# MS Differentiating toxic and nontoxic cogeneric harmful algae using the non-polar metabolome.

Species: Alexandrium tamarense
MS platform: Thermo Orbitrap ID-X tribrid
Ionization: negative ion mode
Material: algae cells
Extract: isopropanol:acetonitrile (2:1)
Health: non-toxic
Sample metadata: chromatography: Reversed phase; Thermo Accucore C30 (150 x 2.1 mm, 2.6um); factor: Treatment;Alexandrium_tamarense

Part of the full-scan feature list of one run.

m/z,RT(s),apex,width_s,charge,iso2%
172.830,399,1.7e5,3,-,-
1451.903,399,1.6e5,3,1,40
1281.832,399,1.5e5,2,1,-
713.557,399,1.1e5,3,-,-
481.463,399,1.1e5,6,-,-
155.011,399,1.0e5,3,-,-
1483.943,399,8.1e4,5,1,-
153.015,399,7.3e4,2,-,-
1198.529,399,7.2e4,3,-,-
983.540,399,3.9e5,2,1,-
953.529,399,3.9e5,2,1,-
1202.652,399,3.2e5,4,1,33
825.662,399,2.5e5,4,1,19
811.464,399,2.4e5,2,-,-
975.533,399,2.1e5,2,1,-
879.492,399,1.8e5,3,1,-
813.480,399,1.6e5,4,1,-
1005.597,399,1.4e5,2,1,-
1037.623,399,1.3e5,2,-,-
417.000,399,7.6e4,10,-,-
765.483,399,7.0e4,3,-,-
685.562,399,7.0e4,3,-,-
173.435,400,1.3e5,17,-,-
906.705,400,7.5e4,3,-,-
1673.140,400,7.3e4,2,-,-
431.016,400,7.0e4,12,-,-
1028.606,400,1.6e5,3,1,-
495.029,400,7.3e4,13,-,-
298.995,400,7.1e4,6,-,-
1013.578,401,2.6e5,3,-,-
1409.895,401,1.7e5,4,-,-
924.707,401,7.2e4,3,-,-
1307.847,401,7.1e4,2,-,-
844.595,401,1.5e5,7,1,-
231.932,401,1.2e5,3,-,-
1211.689,401,9.8e4,4,1,-
1469.368,402,3.2e5,3,1,-
975.682,402,2.3e5,3,1,21
799.646,402,1.9e5,4,1,-
1049.731,402,1.4e5,3,1,-
1987.434,403,2.6e5,2,1,94
1335.879,403,1.1e5,5,1,-
946.692,404,3.5e5,5,1,21
1182.826,404,2.4e5,3,1,-
173.436,404,1.2e5,11,-,-
949.693,404,8.5e4,3,-,-
1936.431,404,1.1e5,3,1,106
705.576,405,3.1e5,3,1,-
1045.805,405,2.1e5,5,1,27
1092.695,405,1.1e5,5,1,-
627.045,405,7.6e4,21,-,-
1003.713,405,2.9e5,3,1,-
1045.532,405,2.6e5,4,1,-
903.636,405,2.0e5,3,1,-
720.371,406,2.4e5,3,1,-
856.689,406,1.9e5,4,1,-
801.662,406,1.0e5,4,1,-
1409.895,406,4.1e5,4,1,44
1143.734,406,1.6e5,3,1,27
1101.762,407,2.1e5,3,1,34
1543.385,408,2.6e5,3,1,-
1227.809,408,1.7e5,3,1,36
1359.879,408,1.4e5,3,1,30
1059.820,408,3.1e5,4,1,-
959.740,408,1.3e5,3,-,-
1161.739,409,1.2e5,3,1,-
803.677,410,1.9e5,3,1,-
925.571,410,1.0e5,3,1,-
1157.752,410,8.6e4,3,-,-
955.741,410,8.3e4,2,-,-
449.007,410,7.6e4,13,-,-
1020.608,410,2.6e5,3,1,-
231.932,410,1.7e5,6,-,-
1056.773,410,1.3e5,3,-,-
1053.619,410,1.0e5,3,-,-
1261.738,410,9.4e4,3,1,-
1723.305,410,7.8e4,2,-,-
957.683,410,7.5e4,4,-,-
1093.719,411,1.9e5,3,1,30
717.713,411,1.2e5,3,1,-
1349.826,411,1.1e5,3,1,-
1266.068,411,1.1e5,2,-,-
293.176,411,3.2e5,22,1,-
1183.768,411,1.3e5,3,1,-
399.009,411,9.7e4,7,-,-
1617.405,412,2.9e5,3,1,-
607.578,412,2.8e5,3,1,-
917.652,412,2.0e5,4,1,-
509.495,412,1.1e5,10,-,-
577.031,413,7.6e4,18,-,-
1129.784,413,2.5e5,4,-,-
1222.858,413,1.2e5,4,1,-
1129.760,413,1.1e5,4,1,-
1028.728,413,7.9e4,6,-,-
545.026,413,7.1e4,10,-,-
952.738,414,1.4e5,4,1,-
1203.809,414,8.8e4,4,1,-
1006.757,414,1.9e5,4,1,-
1106.789,414,1.7e5,3,1,-
1145.750,415,8.5e4,3,1,-
